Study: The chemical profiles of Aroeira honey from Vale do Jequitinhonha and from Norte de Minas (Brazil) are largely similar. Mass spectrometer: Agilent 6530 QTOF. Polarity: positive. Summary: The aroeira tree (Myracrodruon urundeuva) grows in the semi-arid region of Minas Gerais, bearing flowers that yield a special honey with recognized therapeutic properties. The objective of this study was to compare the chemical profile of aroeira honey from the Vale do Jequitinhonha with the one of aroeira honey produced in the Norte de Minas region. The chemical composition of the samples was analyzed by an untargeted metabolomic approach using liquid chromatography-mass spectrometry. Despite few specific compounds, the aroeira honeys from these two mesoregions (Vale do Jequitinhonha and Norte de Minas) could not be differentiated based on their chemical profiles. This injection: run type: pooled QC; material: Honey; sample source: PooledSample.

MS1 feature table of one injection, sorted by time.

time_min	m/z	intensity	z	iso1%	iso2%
1.75	124.963	1.4e3	-	-	-
1.75	311.139	1.4e3	-	-	-
1.77	198.930	1.2e3	-	-	-
1.81	150.112	1.6e3	-	-	-
1.82	193.927	1.2e3	-	-	-
1.82	234.149	2.7e3	-	-	-
1.82	112.999	1.4e3	-	-	-
1.82	371.314	1.2e3	-	-	-
1.84	122.097	2.9e3	-	-	-
1.84	109.944	1.9e3	-	-	-
1.84	127.075	1.1e3	-	-	-
1.85	140.956	3.6e3	-	-	-
1.85	124.041	1.3e3	-	-	-
1.86	107.070	1.2e3	-	-	-
1.86	179.070	1.2e3	-	-	-
1.88	329.176	1.1e3	-	-	-
1.89	142.948	1.6e3	-	-	-
1.90	338.342	1.2e3	-	-	-
1.90	188.881	1.2e3	-	-	-
1.91	110.071	1.9e3	-	-	-
1.91	218.933	1.1e3	-	-	-
1.92	152.978	1.5e3	-	-	-
1.92	441.804	1.2e3	-	-	-
1.93	392.286	1.1e3	-	-	-
1.94	220.924	1.2e3	-	-	-
1.97	122.968	2.4e3	-	-	-
1.97	255.269	1.4e3	-	-	-
1.98	122.096	3.7e3	-	-	-
1.98	138.964	3.5e3	-	-	-
1.98	109.944	2.3e3	-	-	-
1.98	125.927	1.6e3	-	-	-
1.98	315.157	1.1e3	-	-	-
1.99	297.239	1.9e3	-	-	-
1.99	123.116	1.3e3	-	-	-
1.99	329.173	1.6e3	-	-	-
2.00	309.123	1.6e3	-	-	-
2.00	273.183	1.3e3	-	-	-
2.01	175.918	1.6e3	-	-	-
2.01	179.071	1.3e3	-	-	-
2.01	126.986	1.1e3	-	-	-
2.02	234.908	1.3e3	-	-	-
2.02	198.931	1.2e3	-	-	-
2.04	233.136	1.2e3	-	-	-
2.04	158.004	1.2e3	-	-	-
2.05	141.003	2.3e3	-	-	-
2.05	127.037	1.1e3	-	-	-
2.06	152.980	1.7e3	-	-	-
2.06	141.959	1.1e3	-	-	-
2.07	371.317	1.2e3	-	-	-
2.08	122.951	2.1e3	-	-	-
2.08	224.904	1.6e3	-	-	-
2.09	188.923	2.9e3	-	-	-
2.09	100.956	2.2e3	-	-	-
2.09	113.966	1.4e3	-	-	-
2.09	164.901	1.4e3	-	-	-
2.09	112.973	4.2e3	-	-	-
2.09	146.959	3.8e3	1	17	-
2.09	234.935	3.6e3	-	-	-
2.09	173.934	3.2e3	-	-	-
2.09	143.057	2.7e3	-	-	-
2.09	393.297	2.2e3	-	-	-
2.09	192.935	1.7e3	-	-	-
2.09	156.959	1.6e3	-	-	-
2.09	167.960	1.6e3	-	-	-
2.09	200.939	1.6e3	-	-	-
2.09	194.929	1.2e3	-	-	-
2.09	148.953	1.2e3	-	-	-
2.09	441.298	1.2e3	-	-	-
2.09	249.045	1.1e3	-	-	-
2.09	129.020	1.1e3	-	-	-
2.10	108.962	4.3e3	-	-	-
2.10	214.916	2.9e3	-	-	-
2.10	181.902	2.3e3	-	-	-
2.10	429.239	1.7e3	-	-	-
2.10	110.959	1.6e3	-	-	-
2.10	174.966	1.5e3	-	-	-
2.10	112.955	1.4e3	-	-	-
2.10	180.879	1.4e3	-	-	-
2.10	236.932	1.3e3	-	-	-
2.10	250.907	1.2e3	-	-	-
2.10	124.938	1.2e3	-	-	-
2.10	129.002	1.2e3	-	-	-
2.10	335.258	1.1e3	-	-	-
2.11	143.969	4.1e3	-	-	-
2.11	240.943	3.1e3	-	-	-
2.11	204.903	2.0e3	-	-	-
2.11	180.902	2.0e3	-	-	-
2.11	207.035	1.3e3	-	-	-
2.11	134.968	1.3e3	-	-	-
2.11	163.979	1.2e3	-	-	-
2.11	145.014	1.2e3	-	-	-
2.11	176.963	1.2e3	-	-	-
2.11	168.895	1.2e3	-	-	-
2.12	101.977	4.5e3	-	-	-
2.12	172.873	3.9e3	-	-	-
2.12	109.943	1.8e3	-	-	-
2.12	107.069	1.2e3	-	-	-
2.13	302.145	4.5e3	-	-	-
2.13	132.003	1.4e3	-	-	-
2.13	154.908	1.4e3	-	-	-
